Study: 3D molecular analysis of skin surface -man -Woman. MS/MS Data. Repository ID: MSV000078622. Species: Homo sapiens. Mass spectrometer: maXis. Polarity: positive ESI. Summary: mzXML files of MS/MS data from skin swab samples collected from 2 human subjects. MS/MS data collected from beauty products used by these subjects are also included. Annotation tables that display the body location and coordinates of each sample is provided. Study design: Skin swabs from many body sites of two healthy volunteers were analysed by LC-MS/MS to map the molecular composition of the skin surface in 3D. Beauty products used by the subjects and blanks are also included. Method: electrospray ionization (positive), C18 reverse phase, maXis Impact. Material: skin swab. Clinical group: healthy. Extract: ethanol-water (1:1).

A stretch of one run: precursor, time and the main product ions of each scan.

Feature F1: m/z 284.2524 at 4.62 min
above 20% of base peak: 97.106 101.943 115.079 128.056 130.077 149.096 149.130 151.144 168.057 194.106 196.119 200.085 208.083 211.102 212.011 225.082 229.233 240.126 244.136 247.234 248.242 249.118 255.103 266.248 267.211 282.159. 5-20%: 226.113.

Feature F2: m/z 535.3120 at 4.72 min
above 20% of base peak: 95.006 102.065 161.107 173.938 186.097 190.126 205.091 226.940 248.089 259.176 265.153 267.172 269.151 301.024 327.133 344.791 349.195 367.206 377.219 378.201 403.274 419.227 445.027 485.322 518.337 519.341 532.299 533.291.

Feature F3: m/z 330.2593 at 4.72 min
above 20% of base peak: 145.108 151.002 159.005 167.062 169.158 171.105 193.065 201.159 203.129 214.071 226.221 227.165 243.114 257.113 258.151 270.042 271.064 285.101 290.178 295.217 310.206 311.142 311.220 312.130 312.214 313.231 319.166 328.239.

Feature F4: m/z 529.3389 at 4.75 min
above 20% of base peak: 209.080 272.071 322.241 399.096 468.788 470.298 529.345. 5-20%: 111.117 171.138 209.123 211.134 212.934 225.019 246.112 303.141 307.156 308.274 319.027 331.264 340.183 368.419 384.774 395.241 443.173 495.327 527.331 527.438 527.530.

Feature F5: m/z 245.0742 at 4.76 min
above 20% of base peak: 166.120 180.129 217.121 223.100 243.049 245.075. 5-20%: 131.000 139.116 160.106 171.026 171.118 174.987 191.071 229.194 243.238.

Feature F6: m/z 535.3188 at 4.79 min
above 20% of base peak: 145.027 184.077 191.109 199.126 213.157 214.111 223.118 259.121 321.170 323.081 337.191 345.182 347.193 365.172 393.224 421.209 516.752 520.332 532.337 532.795 533.234 533.270 533.313 535.321. 5-20%: 193.046 335.216 490.656 519.942.

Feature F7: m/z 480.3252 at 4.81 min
above 20% of base peak: 374.114 477.266 480.330. 5-20%: 120.085 123.042 125.089 131.012 155.097 240.910 250.808 251.060 266.993 296.943 337.194 351.135 360.913 363.159 369.130 377.103 381.117 419.035 443.320 445.329 447.306 478.199 478.246 478.290 478.320.

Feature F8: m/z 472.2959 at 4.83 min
above 20% of base peak: 134.110 135.075 137.130 138.138 192.115 193.143 206.118 209.117 215.100 215.965 227.128 245.140 247.139 277.173 350.230 353.096 389.018 399.446 401.118 407.328 413.272 428.174 440.250 443.433 453.247 454.250 455.292 472.302.

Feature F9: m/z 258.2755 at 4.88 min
above 20% of base peak: 85.063 89.057 112.998 152.115 166.980 174.057 184.069 186.176 211.244 256.274. 5-20%: 82.936.

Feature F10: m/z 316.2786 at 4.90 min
above 20% of base peak: 280.263 281.267. 5-20%: 105.030 112.985 124.127 136.085 157.098 193.090 197.143 201.131 227.033 237.227 243.114 245.070 248.230 250.249 252.209 260.012 260.241 263.249 268.022 278.247 281.310 298.276 298.300 299.273 300.282 313.337.

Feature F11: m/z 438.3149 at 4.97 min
above 20% of base peak: 438.319. 5-20%: 144.108 145.104 149.091 179.134 192.955 203.106 208.037 233.073 277.213 289.097 297.214 309.137 317.153 318.984 377.207 378.035 379.208 379.246 380.275 404.249 411.690 418.209 418.302 421.132 423.242 436.236 436.272.

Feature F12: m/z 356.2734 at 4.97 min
above 20% of base peak: 298.204 356.277. 5-20%: 139.884 143.099 195.028 205.048 229.125 236.097 241.194 243.065 254.254 255.962 256.255 278.722 281.133 281.220 297.206 305.864 313.175 313.277 322.265 328.088 337.198 340.275 341.226 342.201 353.941 354.256.
